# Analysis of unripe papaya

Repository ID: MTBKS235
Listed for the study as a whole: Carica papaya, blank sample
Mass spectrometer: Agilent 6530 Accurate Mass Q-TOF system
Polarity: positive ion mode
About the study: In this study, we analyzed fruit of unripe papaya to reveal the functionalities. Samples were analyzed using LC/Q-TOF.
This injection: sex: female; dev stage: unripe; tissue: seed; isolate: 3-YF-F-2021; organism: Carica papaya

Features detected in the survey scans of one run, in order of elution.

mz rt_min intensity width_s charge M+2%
184.981 43.62 1.2e3 6 - -
214.914 43.63 1.9e3 21 - -
153.033 43.63 1.4e3 19 - -
239.965 43.64 1.7e3 18 - -
255.939 43.64 1.8e3 5 - -
182.967 43.64 1.9e3 1 - -
143.958 43.69 1.2e3 28 - -
224.985 43.71 1.3e3 2 - -
198.940 43.72 1.9e3 3 - -
151.949 43.74 2.6e3 63 - -
255.938 43.74 1.8e3 9 - -
182.969 43.76 1.9e3 10 - -
239.125 43.78 1.5e3 3 - -
128.022 43.79 1.3e3 5 - -
158.970 43.80 1.6e3 8 - -
239.129 43.81 1.4e3 2 - -
198.942 43.84 1.7e3 2 - -
163.075 43.84 1.6e3 13 - -
255.935 43.86 1.6e3 2 - -
140.956 43.86 1.2e3 2 - -
239.963 43.86 1.2e3 2 - -
153.948 43.87 1.7e3 35 - -
239.127 43.87 1.5e3 17 - -
146.980 43.88 2.0e3 28 - -
168.049 43.89 3.6e3 43 - -
255.938 43.90 2.0e3 17 - -
128.024 43.90 1.4e3 22 - -
182.971 43.94 2.1e3 9 - -
214.913 43.96 1.6e3 11 - -
140.958 43.99 1.2e3 5 - -
105.955 44.01 2.5e3 50 - -
239.965 44.03 1.8e3 12 - -
158.970 44.06 1.7e3 9 - -
129.021 44.06 1.2e3 18 - -
182.974 44.07 1.8e3 6 - -
146.980 44.10 2.2e3 28 - -
153.032 44.11 1.3e3 13 - -
214.911 44.11 1.4e3 2 - -
214.914 44.15 1.8e3 4 - -
255.939 44.15 1.9e3 6 - -
144.983 44.18 3.2e3 1 - -
158.970 44.18 2.0e3 7 - -
182.973 44.19 1.8e3 2 - -
152.037 44.21 1.4e3 10 - -
143.956 44.23 1.2e3 3 - -
153.948 44.24 1.6e3 28 - -
182.971 44.27 2.1e3 6 - -
255.938 44.28 2.5e3 13 - -
163.074 44.28 1.2e3 16 - -
153.033 44.29 1.2e3 27 - -
223.987 44.30 2.8e3 49 - -
214.913 44.30 1.6e3 18 - -
105.955 44.33 2.2e3 40 - -
140.956 44.33 1.5e3 14 - -
128.023 44.34 1.5e3 22 - -
130.960 44.35 1.1e3 7 - -
182.971 44.38 2.0e3 5 - -
239.965 44.39 1.3e3 17 - -
152.035 44.41 1.5e3 7 - -
182.973 44.50 2.0e3 4 - -
198.938 44.50 2.0e3 8 - -
214.912 44.52 1.5e3 6 - -
239.965 44.52 1.2e3 3 - -
152.037 44.54 1.5e3 16 - -
198.938 44.55 1.8e3 16 - -
182.971 44.58 1.7e3 4 - -
239.964 44.58 1.4e3 2 - -
255.937 44.58 2.4e3 8 - -
214.916 44.62 1.5e3 4 - -
144.980 44.65 2.5e3 3 - -
255.937 44.67 2.2e3 13 - -
182.974 44.73 1.8e3 7 - -
152.035 44.76 1.2e3 3 - -
153.950 44.76 1.2e3 2 - -
239.964 44.78 1.2e3 5 - -
154.966 44.80 1.1e3 15 - -
182.975 44.82 1.8e3 4 - -
153.950 44.84 1.3e3 9 - -
182.967 44.85 1.9e3 2 - -
182.976 44.91 2.2e3 3 - -
239.964 44.91 1.3e3 2 - -
182.976 44.99 2.0e3 3 - -
